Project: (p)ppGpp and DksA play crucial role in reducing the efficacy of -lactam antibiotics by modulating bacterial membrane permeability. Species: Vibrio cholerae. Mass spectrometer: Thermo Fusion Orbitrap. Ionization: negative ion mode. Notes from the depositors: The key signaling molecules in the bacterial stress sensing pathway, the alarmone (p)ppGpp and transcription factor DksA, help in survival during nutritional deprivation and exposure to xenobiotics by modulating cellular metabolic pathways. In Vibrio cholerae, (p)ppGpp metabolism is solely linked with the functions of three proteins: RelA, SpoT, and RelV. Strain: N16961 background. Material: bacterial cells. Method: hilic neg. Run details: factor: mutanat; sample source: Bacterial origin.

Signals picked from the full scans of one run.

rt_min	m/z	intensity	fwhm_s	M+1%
0.05	136.8618	2.3e4	8	-
0.05	167.8366	2.1e4	8	-
0.05	169.8335	2.0e4	6	-
0.11	257.8193	2.6e4	15	-
0.14	305.0821	1.9e4	7	-
0.14	220.8533	1.5e4	35	-
0.14	158.8466	1.5e4	35	-
0.14	218.9598	1.2e4	25	-
0.17	160.8436	1.3e4	39	-
0.17	184.8865	8.2e3	37	-
0.17	332.7914	4.7e3	35	-
0.20	232.9755	5.1e4	39	-
0.20	213.0558	1.8e4	9	-
0.20	222.8504	9.7e3	39	-
0.23	186.8835	7.0e3	21	-
0.23	416.6585	5.8e3	39	-
0.26	508.6903	4.7e3	19	-
0.29	163.8394	8.7e3	27	-
0.32	360.8252	5.8e3	30	-
0.32	136.0402	5.1e3	43	-
0.35	474.7766	5.0e3	21	-
0.35	291.0276	5.0e3	37	-
0.35	378.7969	4.9e3	16	-
0.38	344.9312	4.7e3	12	-
0.44	143.9912	4.7e3	23	-
0.47	446.6223	6.3e3	27	-
0.47	352.7940	6.3e3	37	-
0.47	187.8610	6.1e3	37	-
0.47	536.5273	5.6e3	27	-
0.47	500.6200	5.4e3	18	-
0.49	408.8752	7.5e3	44	-
0.49	202.9604	4.9e3	21	-
0.52	648.5249	4.8e3	21	-
0.55	498.6620	5.3e3	21	-
0.58	400.8440	5.5e3	23	-
0.58	370.8150	5.4e3	18	-
0.58	99.0449	5.3e3	28	-
0.58	340.7675	5.3e3	25	-
0.58	296.8825	4.9e3	39	-
0.58	426.6873	4.8e3	21	-
0.58	489.6616	4.6e3	28	-
0.61	130.9960	5.5e3	18	-
0.61	676.4047	5.3e3	18	-
0.61	243.0063	5.0e3	32	-
0.64	354.7522	5.4e3	30	-
0.64	468.2476	5.1e3	46	-
0.64	424.7290	4.8e3	18	-
0.67	136.8630	6.6e3	12	-
0.67	85.9994	4.8e3	12	-
0.67	188.9717	4.8e3	11	-
0.70	756.3274	4.6e3	14	-
0.73	124.0014	4.8e3	30	-
0.76	257.2399	6.5e3	44	-
0.76	177.9030	5.8e3	12	-
0.79	282.0701	5.7e4	7	-
0.79	298.1013	4.7e4	7	-
0.79	283.0685	3.9e4	5	-
0.79	194.9059	1.2e4	9	-
0.79	190.8611	6.6e3	9	-
0.79	242.2208	4.6e3	35	-
0.82	527.2722	4.6e4	7	-
0.82	281.1208	4.6e4	7	-
0.82	264.1403	4.0e4	5	-
0.82	117.9285	2.4e4	11	-
0.82	115.9206	2.2e4	12	-
0.82	282.1193	2.0e4	7	-
0.82	114.9339	1.1e4	14	-
0.85	255.8222	5.8e4	11	-
0.85	257.8193	5.7e4	7	-
0.85	259.8164	2.0e4	9	-
0.85	100.9334	6.9e3	14	-
0.85	261.8926	6.2e3	14	-
0.85	131.0712	4.9e3	25	-
0.88	349.2417	5.5e4	7	-
0.88	153.8685	5.4e4	7	-
0.88	381.2467	5.1e4	5	-
0.88	367.2312	5.1e4	7	26
0.88	661.4395	4.6e4	7	-
0.88	341.1796	3.5e4	11	24
0.88	349.1091	3.2e4	5	-
0.88	471.2670	2.1e4	7	-
0.88	433.2150	1.9e4	7	-
0.91	657.4503	5.7e4	7	-
0.91	363.1248	4.7e4	7	-
0.91	469.2841	3.3e4	5	-
0.91	135.8946	2.9e4	9	-
0.91	395.1298	2.5e4	5	-
0.91	407.1875	1.6e4	7	-
0.91	284.1744	1.1e4	7	-
0.94	321.1744	2.6e4	7	-
0.94	335.1900	2.3e4	7	-
0.94	319.2312	1.1e4	7	-
0.97	743.4874	4.4e4	7	-
0.97	843.4805	2.1e4	11	-
0.97	311.2233	7.2e3	7	-
1.00	817.4643	4.4e4	7	-
1.03	711.4477	5.3e4	7	-
1.03	761.4976	3.9e4	7	32
1.03	616.4699	3.7e4	9	-
1.03	285.2434	1.5e4	11	-
1.05	419.5974	5.1e4	7	-
1.05	335.2205	5.1e4	7	-
1.05	339.1943	4.3e4	5	-
1.05	205.1598	4.2e4	14	-
1.05	337.2362	3.6e4	7	-
1.05	617.4192	2.7e4	11	-
1.05	315.2542	2.7e4	7	-
1.08	374.3324	5.0e4	5	-
1.08	358.2138	4.8e4	7	-
1.08	297.0474	4.8e4	11	-
1.08	277.1658	3.4e4	11	-
1.08	617.2235	2.7e4	5	-
1.08	431.3372	2.5e4	9	-
1.08	323.2225	2.0e4	14	-
1.08	299.0263	1.5e4	12	-
1.08	241.1447	1.4e4	21	-
1.12	387.2750	5.9e4	7	-
1.12	559.2912	5.7e4	7	-
1.12	337.2153	4.5e4	7	-
1.12	551.2417	4.1e4	5	-
1.12	211.1340	3.5e4	14	-
1.12	117.9285	3.5e4	11	-
1.12	846.6618	1.2e4	14	-
1.15	224.0280	3.1e4	14	-
1.15	565.2206	2.4e4	5	-
1.15	826.4243	2.4e4	5	-
1.15	239.1654	2.0e4	7	-
1.15	225.0077	1.5e4	11	-
1.17	166.0403	4.9e4	12	-
1.17	225.1498	3.2e4	5	-
1.17	149.0094	2.1e4	7	-
1.17	162.0560	1.5e4	7	-
1.20	445.1868	5.4e4	7	-
1.20	144.0453	5.0e4	7	-
1.20	135.8946	4.8e4	7	-
1.20	126.0171	3.1e4	9	-
1.20	285.2073	2.7e4	9	-
1.20	180.0666	1.8e4	11	-
1.20	215.1289	8.6e3	23	-
1.23	870.5339	3.4e4	11	-
1.23	772.5138	3.1e4	7	-
1.23	158.0610	2.8e4	9	-
1.23	155.0712	2.7e4	9	-
1.23	113.0606	2.5e4	9	-
1.23	199.1340	2.3e4	9	-
1.23	317.1607	2.3e4	9	-
1.23	305.1608	2.3e4	7	-
1.23	146.0246	1.7e4	12	-
1.23	241.1082	1.6e4	7	-
1.23	99.0450	1.5e4	23	-
1.23	289.1659	1.4e4	11	-
1.23	141.0920	1.4e4	11	-
1.26	129.0919	3.8e4	35	-
1.26	257.1759	3.4e4	7	-
1.26	200.0928	3.3e4	7	-
1.26	185.0819	1.8e4	11	-
1.26	317.1971	1.4e4	7	-
1.26	329.1607	1.2e4	9	-
1.26	747.5012	1.1e4	11	-
1.26	227.1290	1.1e4	9	-
1.26	373.1870	1.1e4	7	-
1.26	201.1132	1.1e4	9	-
1.26	313.1658	8.8e3	11	-
1.26	299.1866	8.4e3	7	-
1.26	345.1921	7.7e3	7	-
1.29	550.2556	5.3e4	7	27
1.29	422.2318	4.6e4	5	-
1.29	548.2398	4.6e4	7	27
1.29	115.0399	4.5e4	16	-
1.29	407.2205	3.9e4	7	-
1.29	313.1196	3.4e4	7	-
1.29	364.2707	2.9e4	7	-
1.29	159.1025	2.7e4	7	-
1.29	195.0411	2.7e4	7	-
1.29	185.1183	2.7e4	7	-
1.29	730.5033	2.6e4	9	36
1.29	464.2779	2.3e4	7	-
1.29	411.3231	2.3e4	7	-
1.29	468.2372	2.1e4	7	-
1.29	261.1345	1.9e4	7	-
1.29	259.1552	1.8e4	7	-
1.29	506.3256	1.8e4	7	-
1.29	145.0869	1.8e4	5	-
1.29	199.0976	1.7e4	9	-
1.29	173.1182	1.7e4	9	-
1.29	534.2243	1.6e4	7	-
1.29	700.4917	1.6e4	14	-
1.29	257.1395	1.6e4	9	-
1.29	165.0556	1.5e4	14	-
1.29	329.2084	1.4e4	11	-
1.29	744.4820	1.4e4	9	-
1.29	577.2748	1.2e4	7	-
1.29	273.1345	1.2e4	9	-
1.29	215.0926	1.2e4	7	-
1.29	678.4734	1.2e4	7	-
1.29	175.0251	1.2e4	9	-
1.29	359.2076	1.0e4	7	-
1.29	560.2972	9.7e3	7	-
1.29	201.0768	7.0e3	9	-
1.29	303.1815	6.4e3	7	-
